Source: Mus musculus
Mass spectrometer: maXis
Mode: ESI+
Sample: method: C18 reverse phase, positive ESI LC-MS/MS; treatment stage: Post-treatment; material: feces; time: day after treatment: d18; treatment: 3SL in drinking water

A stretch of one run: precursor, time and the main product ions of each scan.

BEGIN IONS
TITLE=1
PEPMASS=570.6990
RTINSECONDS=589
117.088 2
331.204 1
371.228 2
389.238 2
409.257 2
447.276 4
448.281 1
467.795 1
496.314 1
496.813 1
505.322 1
506.328 1
545.355 1
561.334 2
563.355 2
568.857 1
570.698 100
END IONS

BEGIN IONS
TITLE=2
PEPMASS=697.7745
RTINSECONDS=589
117.086 1
133.081 1
175.125 1
323.180 1
361.208 1
389.235 1
419.247 1
447.276 1
453.269 1
475.293 1
483.288 1
505.313 1
507.294 1
649.072 1
649.410 1
653.392 1
695.431 2
697.774 100
END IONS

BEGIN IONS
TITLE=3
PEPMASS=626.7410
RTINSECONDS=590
313.187 40
330.189 42
347.193 49
359.204 44
380.236 42
389.236 100
405.229 39
417.245 55
417.745 43
438.267 37
438.772 39
446.271 62
447.275 94
448.278 38
463.268 50
467.289 37
504.807 50
505.315 42
END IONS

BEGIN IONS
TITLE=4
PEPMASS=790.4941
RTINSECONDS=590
117.086 2
419.240 3
424.253 2
433.740 1
453.267 1
504.304 2
697.430 2
709.436 2
712.112 2
712.445 2
736.108 2
741.454 2
742.129 2
742.460 2
746.483 1
746.792 2
753.486 2
790.496 100
END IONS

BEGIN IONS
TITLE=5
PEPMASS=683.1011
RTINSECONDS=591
117.087 2
233.164 1
347.190 1
361.204 1
366.217 1
381.217 1
402.229 1
405.232 1
419.247 1
447.281 2
482.293 1
490.288 1
634.403 1
634.735 2
668.160 1
679.422 1
680.435 1
683.100 100
END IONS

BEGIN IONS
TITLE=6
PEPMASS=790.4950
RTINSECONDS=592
144.070 2
175.125 2
177.103 2
188.096 2
373.215 2
390.206 2
534.318 2
621.394 2
665.405 2
683.091 2
697.776 3
741.449 2
742.156 2
742.449 2
746.128 4
746.466 3
786.813 2
790.496 100
END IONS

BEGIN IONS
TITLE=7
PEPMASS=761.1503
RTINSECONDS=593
133.081 2
388.231 1
410.245 2
425.247 1
439.261 1
490.300 1
504.310 1
520.312 1
533.327 1
541.341 1
555.342 1
682.769 2
712.121 1
712.455 3
712.787 2
713.122 1
713.450 2
761.151 100
END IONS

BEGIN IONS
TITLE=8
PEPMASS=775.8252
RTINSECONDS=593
115.072 1
117.086 2
133.082 2
389.231 2
435.242 2
446.271 1
497.300 2
520.299 2
621.399 2
683.110 1
721.451 2
721.783 1
727.132 2
727.445 2
731.471 1
732.146 1
732.474 1
775.826 100
END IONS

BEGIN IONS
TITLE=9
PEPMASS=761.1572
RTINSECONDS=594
87.045 1
115.072 2
133.084 1
177.107 1
381.222 1
402.250 1
433.265 1
483.291 1
491.311 1
563.355 1
665.427 1
696.425 1
697.425 1
712.124 1
712.453 2
712.796 2
753.457 1
761.158 100
END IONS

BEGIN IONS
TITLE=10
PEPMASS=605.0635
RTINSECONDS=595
115.075 2
117.089 2
255.149 1
315.187 1
331.199 1
344.207 1
351.211 1
371.238 1
371.747 1
375.225 2
431.267 2
433.270 2
447.284 2
505.326 2
547.352 1
549.345 1
563.371 2
605.062 100
END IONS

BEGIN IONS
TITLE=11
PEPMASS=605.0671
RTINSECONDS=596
117.089 1
233.169 1
331.202 1
371.235 1
373.234 1
375.227 2
380.243 1
389.244 2
409.262 1
431.269 1
433.271 1
447.289 2
467.812 1
491.315 1
505.325 2
549.354 1
563.368 1
605.068 100
END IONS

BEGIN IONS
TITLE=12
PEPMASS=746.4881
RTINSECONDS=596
117.091 1
175.130 1
177.108 1
233.172 1
419.253 1
435.250 1
439.270 1
463.278 1
526.325 1
527.323 1
621.412 1
668.431 1
692.449 1
697.457 2
697.788 1
698.124 2
698.453 1
746.489 100
END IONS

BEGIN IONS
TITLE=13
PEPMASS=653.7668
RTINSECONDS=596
99.081 1
108.085 1
117.090 1
157.119 1
175.131 2
388.243 1
389.246 2
391.229 1
438.283 1
447.284 2
475.304 1
504.321 1
505.332 3
563.367 2
565.344 1
621.411 1
651.413 1
653.766 100
END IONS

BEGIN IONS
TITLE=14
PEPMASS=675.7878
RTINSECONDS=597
177.110 43
186.119 45
374.225 68
377.208 48
380.238 43
389.245 82
409.260 45
432.263 100
438.279 41
447.286 78
461.284 41
490.305 64
496.317 42
505.325 41
548.341 48
563.368 45
653.426 70
653.766 63
END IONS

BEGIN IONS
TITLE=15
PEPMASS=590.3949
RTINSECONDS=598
108.085 1
117.090 1
175.133 1
195.149 1
313.194 2
331.205 1
371.239 1
380.241 1
380.738 1
387.230 1
389.246 3
447.291 4
448.294 1
487.316 1
505.328 2
563.374 3
587.874 1
590.393 100
END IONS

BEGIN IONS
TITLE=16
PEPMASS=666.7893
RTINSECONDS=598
117.091 43
313.196 41
381.229 36
389.247 55
391.225 35
410.254 33
439.273 39
439.773 39
447.286 38
497.318 35
505.327 76
621.410 65
622.411 33
623.394 36
663.096 41
663.433 72
663.762 100
664.100 51
END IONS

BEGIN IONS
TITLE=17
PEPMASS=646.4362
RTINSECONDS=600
117.089 65
313.195 41
359.217 52
371.237 43
388.237 46
389.243 61
405.238 75
417.256 52
417.761 50
438.279 52
446.280 71
446.779 60
447.287 100
463.281 56
467.304 45
475.301 77
504.319 58
505.327 50
END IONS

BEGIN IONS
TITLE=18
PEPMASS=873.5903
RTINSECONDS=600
87.043 1
175.131 1
186.121 1
233.170 1
389.248 1
447.286 2
505.324 2
563.369 2
621.417 2
679.453 2
680.454 1
717.146 1
737.491 2
761.186 1
795.534 1
824.547 1
853.575 1
873.591 100
END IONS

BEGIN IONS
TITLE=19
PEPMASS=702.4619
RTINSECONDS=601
117.089 2
157.119 1
175.131 1
233.172 1
389.246 1
405.240 1
419.256 2
446.279 1
477.294 1
504.320 1
505.328 1
621.405 1
651.419 1
653.764 3
654.097 4
654.433 3
699.202 1
702.461 100
END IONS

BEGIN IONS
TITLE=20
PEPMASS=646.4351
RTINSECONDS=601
331.200 49
351.218 40
380.237 39
388.238 100
389.243 80
405.237 63
409.261 56
409.759 40
417.257 72
417.758 59
438.279 53
446.277 60
446.777 41
447.286 79
467.304 61
475.296 66
505.325 85
521.322 45
END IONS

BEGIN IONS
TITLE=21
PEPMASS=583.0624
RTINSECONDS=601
117.090 48
175.131 41
313.193 54
351.216 38
371.235 32
380.241 64
380.743 39
389.244 100
409.258 70
409.765 27
429.273 24
438.281 31
438.777 25
447.289 74
467.298 38
467.798 23
496.323 42
505.325 30
END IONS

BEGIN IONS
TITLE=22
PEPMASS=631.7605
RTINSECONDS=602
117.088 92
313.193 57
366.225 55
371.234 46
389.244 100
395.245 53
409.261 64
419.252 78
424.265 88
438.282 58
447.288 87
453.285 83
467.305 47
477.296 47
482.306 61
511.324 50
516.333 46
593.379 47
END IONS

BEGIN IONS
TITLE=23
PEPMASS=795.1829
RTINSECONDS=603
133.083 3
157.122 3
173.096 2
417.250 2
435.250 2
461.275 3
476.290 2
491.288 2
585.359 2
702.104 2
702.795 2
716.799 2
746.144 2
746.489 9
746.811 3
751.157 3
793.537 3
795.184 100
END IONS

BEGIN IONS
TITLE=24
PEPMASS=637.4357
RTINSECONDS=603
175.131 45
366.225 52
380.237 46
389.245 100
419.256 48
447.286 72
453.281 66
477.298 69
505.327 47
511.324 46
535.337 46
563.370 64
593.382 71
621.410 79
634.902 56
635.155 81
635.406 47
635.656 55
END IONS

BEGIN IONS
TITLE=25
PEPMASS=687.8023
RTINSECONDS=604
87.047 1
108.086 2
117.091 2
331.217 1
361.224 1
409.270 1
419.265 1
429.284 1
435.252 1
447.297 3
477.304 1
511.333 1
593.385 2
638.758 1
639.099 2
639.435 1
665.450 1
687.802 100
END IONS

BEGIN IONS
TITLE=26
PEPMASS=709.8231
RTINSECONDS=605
305.162 41
351.227 34
363.200 40
367.218 45
389.254 48
396.245 71
421.242 37
425.265 38
425.761 39
438.290 44
447.295 60
483.308 60
512.328 52
687.466 98
687.800 100
688.132 71
707.803 50
708.135 36
END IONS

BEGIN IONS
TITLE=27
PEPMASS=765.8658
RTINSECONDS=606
133.087 1
417.276 1
422.256 1
425.272 1
433.292 1
439.288 1
439.793 1
453.304 2
476.303 2
512.339 1
577.394 1
702.483 1
716.828 4
717.156 2
717.499 3
717.836 1
718.172 1
765.867 100
END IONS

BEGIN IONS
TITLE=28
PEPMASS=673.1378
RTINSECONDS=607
115.079 1
117.094 2
175.138 2
186.128 1
233.181 1
351.232 1
405.253 2
445.283 1
447.303 2
463.299 1
475.320 1
504.334 1
505.347 1
607.418 1
621.432 1
665.456 1
671.446 1
673.137 100
END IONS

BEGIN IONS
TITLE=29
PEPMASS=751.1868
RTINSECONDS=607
117.093 1
157.123 1
403.257 1
417.776 1
432.279 2
482.315 1
490.320 1
526.359 1
533.353 1
672.795 1
687.813 2
697.138 1
702.150 3
702.488 5
702.825 4
703.155 2
731.493 1
751.188 100
END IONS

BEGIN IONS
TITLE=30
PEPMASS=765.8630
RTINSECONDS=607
117.093 2
157.126 1
349.190 1
389.254 1
396.246 1
505.338 1
511.352 1
570.391 1
585.386 1
672.795 2
673.473 1
687.812 1
702.818 1
716.818 2
717.163 1
717.495 2
721.487 1
765.864 100
END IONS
